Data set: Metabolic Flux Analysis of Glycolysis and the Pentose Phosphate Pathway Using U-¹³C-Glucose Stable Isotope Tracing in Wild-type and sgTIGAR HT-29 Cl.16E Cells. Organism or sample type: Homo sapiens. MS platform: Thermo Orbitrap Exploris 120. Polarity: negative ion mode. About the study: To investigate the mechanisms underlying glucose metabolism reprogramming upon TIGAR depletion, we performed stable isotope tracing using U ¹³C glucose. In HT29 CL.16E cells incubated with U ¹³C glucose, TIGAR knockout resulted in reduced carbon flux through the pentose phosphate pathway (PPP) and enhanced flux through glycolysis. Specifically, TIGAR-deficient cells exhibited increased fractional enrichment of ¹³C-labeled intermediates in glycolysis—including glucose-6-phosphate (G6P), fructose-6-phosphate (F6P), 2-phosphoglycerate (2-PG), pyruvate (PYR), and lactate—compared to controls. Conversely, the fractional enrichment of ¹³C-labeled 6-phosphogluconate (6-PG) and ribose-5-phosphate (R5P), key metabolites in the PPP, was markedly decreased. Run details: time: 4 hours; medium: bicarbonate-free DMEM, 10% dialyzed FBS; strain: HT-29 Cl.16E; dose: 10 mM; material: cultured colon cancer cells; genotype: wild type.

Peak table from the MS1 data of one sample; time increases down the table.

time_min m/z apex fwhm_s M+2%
4.54 200.068 4.6e5 4 -
4.54 75.009 3.3e5 4 -
4.54 177.040 3.0e5 3 -
4.54 185.054 2.8e5 2 -
4.55 165.040 1.6e6 2 -
4.55 203.029 1.1e6 3 -
4.55 170.057 5.9e5 6 -
4.55 286.049 4.5e5 3 -
4.55 293.004 2.1e5 2 -
4.55 256.961 1.8e5 2 -
4.55 239.040 1.4e6 2 -
4.55 211.001 1.3e6 3 -
4.55 135.030 6.1e5 4 -
4.55 170.043 5.0e5 2 -
4.55 145.064 4.8e5 1 -
4.55 248.053 4.7e5 2 -
4.55 183.061 4.3e5 3 -
4.55 137.036 4.0e5 5 -
4.55 148.072 2.7e5 2 -
4.55 124.007 2.3e5 3 -
4.55 77.015 2.0e5 4 -
4.55 416.145 2.0e5 2 -
4.55 136.052 1.9e5 2 -
4.55 152.996 1.8e5 3 -
4.55 129.019 1.8e5 4 -
4.56 89.024 6.4e5 12 -
4.56 145.057 3.6e5 1 -
4.56 179.056 3.5e5 6 -
4.56 231.037 2.4e5 4 -
4.56 286.102 1.4e6 2 -
4.56 256.092 3.5e5 2 -
4.56 499.218 3.4e5 3 -
4.56 369.122 2.5e5 3 -
4.56 269.088 1.9e5 2 -
4.57 487.178 3.0e5 2 -
4.57 570.088 1.9e5 2 -
4.57 406.082 1.8e5 2 -
4.57 202.079 1.4e6 4 -
4.57 212.029 4.0e5 4 -
4.57 93.046 2.7e5 5 -
4.57 82.030 2.1e5 3 -
4.57 322.113 1.7e6 4 -
4.57 149.075 9.3e5 2 -
4.57 477.119 8.2e5 3 -
4.57 131.065 2.5e5 3 -
4.57 99.056 2.0e5 3 -
4.58 481.164 1.1e6 2 14
4.58 317.126 9.6e5 2 -
4.58 148.072 8.4e5 2 -
4.58 563.167 8.2e5 2 16
4.58 84.045 5.4e5 3 -
4.58 150.079 5.2e5 3 -
4.58 649.215 5.1e5 2 -
4.58 203.020 4.5e5 4 -
4.58 329.087 4.2e5 3 -
4.58 158.939 3.0e5 9 -
4.58 417.098 2.8e5 3 -
4.58 817.266 2.2e5 2 -
4.58 130.061 1.8e5 3 -
4.58 395.116 1.1e6 3 -
4.58 101.072 7.6e5 3 -
4.58 146.059 6.9e5 3 -
4.58 731.218 4.8e5 2 26
4.58 309.068 4.6e5 5 -
4.58 125.036 4.2e5 3 -
4.58 318.130 3.9e5 3 -
4.58 335.095 3.1e5 3 -
4.58 585.149 2.7e5 2 -
4.58 357.077 2.1e5 3 -
4.58 899.269 2.0e5 2 -
4.58 895.224 1.9e5 2 -
4.59 203.087 7.2e5 4 -
4.59 645.170 6.5e5 2 16
4.59 314.110 6.3e5 2 -
4.59 112.052 5.1e5 2 -
4.59 727.173 3.9e5 3 -
4.59 813.221 2.9e5 2 -
4.59 203.082 2.2e5 4 -
4.59 234.053 2.1e5 4 -
4.59 667.152 2.1e5 3 -
4.59 323.117 1.9e5 4 -
4.59 167.044 1.8e6 2 -
4.59 559.122 5.8e5 3 11
4.59 499.101 4.0e5 3 -
4.59 809.176 2.2e5 3 -
4.59 503.146 1.9e5 2 -
4.60 249.047 5.7e5 5 -
4.60 641.125 3.9e5 3 -
4.60 391.071 4.8e5 5 -
4.60 581.104 2.5e5 4 -
4.60 723.128 2.0e5 4 -
4.61 413.053 6.2e5 5 -
4.61 473.074 4.0e5 4 -
4.61 331.050 4.0e5 5 -
4.61 555.077 3.7e5 3 -
4.61 160.935 2.9e5 5 -
4.61 637.080 2.6e5 4 -
4.62 112.052 4.9e5 2 -
4.62 495.056 4.2e5 4 -
4.62 577.059 2.8e5 4 -
4.62 743.045 2.0e5 4 -
4.62 116.929 1.0e6 8 -
4.62 172.958 3.4e5 5 -
4.63 154.947 5.5e5 4 -
4.63 574.994 3.5e5 3 -
4.63 633.036 2.9e5 4 -
4.64 194.906 5.2e5 4 -
4.64 410.987 3.8e5 3 -
4.64 469.029 6.0e5 4 -
4.64 143.991 5.7e5 3 -
4.64 656.997 3.9e5 3 -
4.64 492.990 2.8e5 4 -
4.64 739.000 2.2e5 3 -
4.64 672.971 1.8e5 3 -
4.65 305.023 1.6e6 5 -
4.65 387.026 1.1e6 4 -
4.65 551.032 4.2e5 4 -
4.65 345.015 2.5e5 4 -
4.65 509.022 2.2e5 3 -
4.65 116.972 2.8e5 4 -
4.66 102.056 2.8e5 1 -
4.66 133.053 2.5e5 1 -
4.66 645.014 1.9e5 3 -
4.67 114.020 7.2e5 1 -
4.67 118.051 1.4e6 2 -
4.67 127.051 1.0e6 4 -
4.67 134.056 5.4e5 1 -
4.67 481.008 4.7e5 2 -
4.67 322.113 4.1e5 2 -
4.67 563.011 3.3e5 2 -
4.67 399.005 3.1e5 3 -
4.68 95.025 6.7e5 1 -
4.68 115.042 4.4e5 1 -
4.68 176.044 3.1e5 3 -
4.68 402.165 3.0e5 2 -
4.68 136.052 2.1e5 4 -
4.68 644.129 1.8e5 3 -
4.68 299.097 1.7e6 2 14
4.68 398.120 1.5e6 3 -
4.68 213.049 7.5e5 3 -
4.68 480.123 5.3e5 3 -
4.68 168.043 4.5e5 1 -
4.68 562.126 3.8e5 3 -
4.68 234.999 3.2e5 4 -
4.68 93.046 2.5e5 5 -
4.68 200.068 2.2e5 4 -
4.68 302.107 2.0e5 2 -
4.68 574.105 1.9e5 2 -
4.69 118.051 1.8e6 2 -
4.69 165.040 1.7e6 3 -
4.69 308.098 1.5e6 2 12
4.69 152.996 7.7e5 3 -
4.69 737.226 6.0e5 2 -
4.69 116.046 4.8e5 2 -
4.69 70.030 3.9e5 2 -
4.69 153.028 3.1e5 2 -
4.69 135.060 3.1e5 2 -
4.69 253.009 2.9e5 4 -
4.69 319.127 2.8e5 3 -
4.69 243.077 2.6e5 3 -
4.69 106.042 2.6e5 1 -
4.69 197.022 2.5e5 3 -
4.69 198.013 2.3e5 2 -
4.69 117.030 2.2e5 2 -
4.69 183.061 2.2e5 4 -
4.69 428.109 2.1e5 2 -
4.69 71.025 1.9e5 2 -
4.69 324.083 1.8e5 3 -
4.69 388.149 1.3e6 2 13
4.69 573.219 1.3e6 2 -
4.69 134.056 1.1e6 2 -
4.69 95.025 8.9e5 2 14
4.69 170.057 8.9e5 3 -
4.69 171.006 8.7e5 3 -
4.69 107.045 8.6e5 1 -
4.69 245.090 8.4e5 3 -
4.69 288.092 6.9e5 2 -
4.69 189.013 6.3e5 1 -
4.69 135.030 5.8e5 3 -
4.69 76.031 5.4e5 1 -
4.69 78.959 5.2e5 4 -
4.69 319.091 5.1e5 3 -
4.69 425.081 4.3e5 5 -
4.69 137.036 3.8e5 4 -
4.69 139.043 3.2e5 5 -
4.69 289.095 3.1e5 2 -
4.69 912.325 2.7e5 2 -
4.69 92.034 2.7e5 9 -
4.69 253.144 2.0e5 4 -
4.69 819.229 1.8e5 3 -
4.69 78.958 1.8e5 3 -
4.70 655.223 6.7e5 3 -
4.70 168.043 5.4e5 1 -
4.70 209.155 4.1e5 3 -
4.70 830.322 3.9e5 2 -
4.70 85.004 3.4e5 43 -
4.70 784.150 3.3e5 4 -
4.70 257.043 3.2e5 3 -
4.70 203.082 1.9e5 4 -
4.70 76.031 1.9e6 1 -
4.70 186.038 8.4e5 1 -
4.70 112.052 5.3e5 6 -
4.70 228.064 4.3e5 3 -
4.70 299.102 4.3e5 3 -
4.70 656.108 2.5e5 3 -
4.70 275.096 2.2e5 3 -
4.71 272.086 1.2e6 3 13
4.71 203.087 5.7e5 4 -
4.71 245.076 4.3e5 2 -
4.71 427.087 3.9e5 4 -
4.71 359.159 2.5e5 2 -
4.71 253.217 2.1e5 2 -
4.71 202.079 1.3e6 4 -
4.71 184.059 4.7e5 3 -
4.71 84.045 4.0e5 3 -
4.71 191.019 2.3e5 1 -
4.71 361.138 1.8e6 2 11
4.71 364.148 4.3e5 2 -
4.71 130.087 4.3e5 35 -
4.71 133.014 4.2e5 5 -
4.71 284.097 3.6e5 3 -
4.72 281.087 1.7e6 3 7
4.72 72.009 1.2e6 3 -
4.72 192.023 7.0e5 2 -
4.72 144.028 3.0e5 3 -
4.72 424.579 1.3e6 4 -
4.72 446.151 6.4e5 2 11
4.72 237.080 4.9e5 2 -
4.72 187.042 2.1e5 5 -
4.73 113.036 1.9e6 2 -
4.73 458.192 5.4e5 2 11
4.73 179.056 4.4e5 2 -
4.74 186.038 1.3e6 4 -
4.74 192.023 8.3e5 2 -
4.74 268.041 2.2e5 4 -
4.74 377.086 1.9e5 6 -
4.74 520.188 4.6e5 3 -
4.74 350.044 2.6e5 4 -
4.75 432.048 2.9e5 4 -
4.75 194.906 2.3e5 2 -
4.75 116.929 4.4e5 1 -
4.76 514.051 2.0e5 4 -
4.76 105.039 9.1e5 2 -
4.76 415.146 7.1e5 3 -
4.77 475.167 2.3e5 3 -
4.77 478.141 1.0e6 3 4
4.78 451.122 2.3e5 4 -
4.79 107.045 1.6e6 2 -
4.79 311.109 1.3e6 2 -
4.79 217.030 1.3e6 1 -
4.79 162.068 3.3e5 2 -
4.79 136.052 1.8e5 3 -
4.79 308.099 1.6e6 2 -
4.79 317.129 6.5e5 2 -
4.79 286.124 5.5e5 2 -
4.79 113.036 4.9e5 2 -
4.79 404.105 4.2e5 6 -
4.79 284.099 3.1e5 3 -
4.79 416.144 3.0e5 7 -
4.80 319.136 1.5e6 2 -
4.80 131.046 1.2e6 3 -
4.80 177.041 1.1e6 2 11
4.80 90.019 1.0e6 2 -
4.80 145.062 8.5e5 3 -
4.80 367.105 7.8e5 3 -
4.80 170.057 7.6e5 2 -
4.80 76.031 7.5e5 2 -
4.80 155.066 5.1e5 3 -
4.80 551.032 3.8e5 15 -
4.80 73.030 2.5e5 5 -
4.80 129.019 2.5e5 2 -
4.80 103.004 2.2e5 2 -
4.80 290.088 2.2e5 3 -
4.80 72.993 2.2e5 4 -
4.80 104.034 2.2e5 2 -
4.80 147.030 2.1e5 3 -
4.80 83.014 1.9e5 3 -
4.80 408.162 1.8e5 2 -
4.80 165.040 1.3e6 2 -
4.80 117.019 1.1e6 2 -
4.80 159.030 7.5e5 2 -
4.80 125.024 7.3e5 2 -
4.80 99.009 6.1e5 2 -
4.80 101.024 5.3e5 3 -
4.80 574.994 3.8e5 14 -
4.80 345.016 3.1e5 19 -
4.80 71.014 2.9e5 3 -
4.80 427.019 2.8e5 14 -
4.80 672.971 2.7e5 13 -
4.80 739.000 2.6e5 12 -
4.80 185.076 2.6e5 2 -
4.80 193.035 2.3e5 2 -
4.80 222.062 2.1e5 2 -
4.80 359.119 1.4e6 2 -
4.80 305.023 1.1e6 20 -
4.80 203.087 6.8e5 3 -
4.80 85.029 6.2e5 3 -
4.80 410.987 5.3e5 14 -
4.80 469.029 5.1e5 14 -
4.80 97.029 3.0e5 2 -
4.80 509.022 2.5e5 12 -
4.80 366.109 2.0e5 3 -
4.80 283.029 1.9e5 21 -
4.81 202.079 1.3e6 3 -
4.81 116.929 7.4e5 3 -
4.81 168.989 4.3e5 25 -
4.81 203.023 2.0e5 21 -
4.81 387.026 8.5e5 20 -
4.81 656.997 3.8e5 13 -
4.81 492.991 3.0e5 19 -
4.81 633.035 2.7e5 13 -
4.82 105.039 4.6e5 1 -
4.82 92.034 2.4e5 14 -
4.82 328.984 2.3e5 19 -
4.82 278.981 4.6e5 2 -
4.83 261.029 2.4e5 3 -
4.85 116.929 1.1e6 17 -
4.85 194.906 1.0e6 3 -
4.86 116.072 2.8e5 32 -
4.87 102.056 4.8e5 1 -
4.89 102.056 4.1e5 9 -
4.90 194.906 9.4e5 4 -
4.90 116.973 3.7e5 9 -
4.90 417.571 2.7e5 4 -
4.91 590.968 1.9e5 19 -
4.92 143.991 7.8e5 8 -
4.92 134.895 3.7e5 7 -
4.96 143.991 7.7e5 9 -
4.96 119.947 2.0e5 14 -
4.97 194.906 1.0e6 4 -
4.98 74.025 2.6e5 3 -
4.98 168.025 5.6e5 1 -
5.00 112.052 4.5e5 9 -
5.00 89.024 3.3e5 3 -
5.00 168.025 1.2e6 2 6
5.00 74.025 2.7e5 3 -
5.00 456.087 1.9e5 2 -
5.00 377.058 1.9e5 2 -
5.01 286.060 7.4e5 3 5
5.01 374.083 5.4e5 2 5
5.01 314.062 4.0e5 3 -
5.01 166.018 3.3e5 2 -
5.01 78.959 2.7e5 5 -
5.05 134.895 7.4e5 10 -
5.05 116.973 3.7e5 10 -
5.05 136.892 2.7e5 8 -
5.06 194.906 1.1e6 6 -
5.06 201.026 1.5e6 45 -
5.06 89.024 3.1e5 3 -
5.07 265.033 2.6e5 4 -
5.08 78.959 3.5e5 4 -
5.08 168.989 3.2e5 2 -
5.09 140.012 2.1e5 1 -
5.09 103.004 2.3e5 3 -
5.10 154.062 8.5e5 11 -
5.10 542.061 3.6e5 4 -
5.10 624.064 2.2e5 2 -
5.10 152.996 8.3e5 1 -
5.10 460.058 4.0e5 4 -
5.11 114.056 5.1e5 2 -
5.11 185.057 4.6e5 2 -
5.11 195.051 4.4e5 4 -
5.11 168.989 4.0e5 1 -
5.11 130.087 3.3e5 3 -
5.11 158.046 2.2e5 2 -
5.12 78.959 1.3e6 3 -
5.12 615.093 6.5e5 3 -
5.12 467.060 5.0e5 2 -
5.12 378.055 4.9e5 4 -
5.12 89.024 3.9e5 3 -
5.12 704.098 3.9e5 2 -
5.12 473.068 3.6e5 3 -
5.12 852.131 3.1e5 3 -
5.12 881.199 2.5e5 2 -
5.12 549.064 2.4e5 2 -
5.12 382.122 2.2e5 2 -
5.12 78.958 2.0e5 3 -
5.12 152.996 1.7e6 2 -
5.12 688.124 1.7e6 2 5
5.12 313.974 9.0e5 2 -
5.12 925.162 7.6e5 2 7
5.12 201.071 6.1e5 4 7
5.12 429.104 5.5e5 2 -
5.12 903.182 5.1e5 2 -
5.12 666.143 4.8e5 2 -
5.12 527.000 3.5e5 22 -
5.12 215.046 3.4e5 2 -
5.12 74.025 3.0e5 2 -
5.12 236.031 2.9e5 3 -
5.12 313.135 2.7e5 2 -
5.12 463.986 2.3e5 21 -
5.12 536.064 2.3e5 3 -
5.12 786.101 2.0e5 2 -
5.12 528.191 1.9e5 1 -
5.13 533.089 9.4e5 3 5
5.13 217.059 6.2e5 2 -
5.13 770.127 6.0e5 2 10
5.13 435.173 3.5e5 2 -
5.13 88.040 2.9e5 10 -
5.13 941.136 2.2e5 2 -
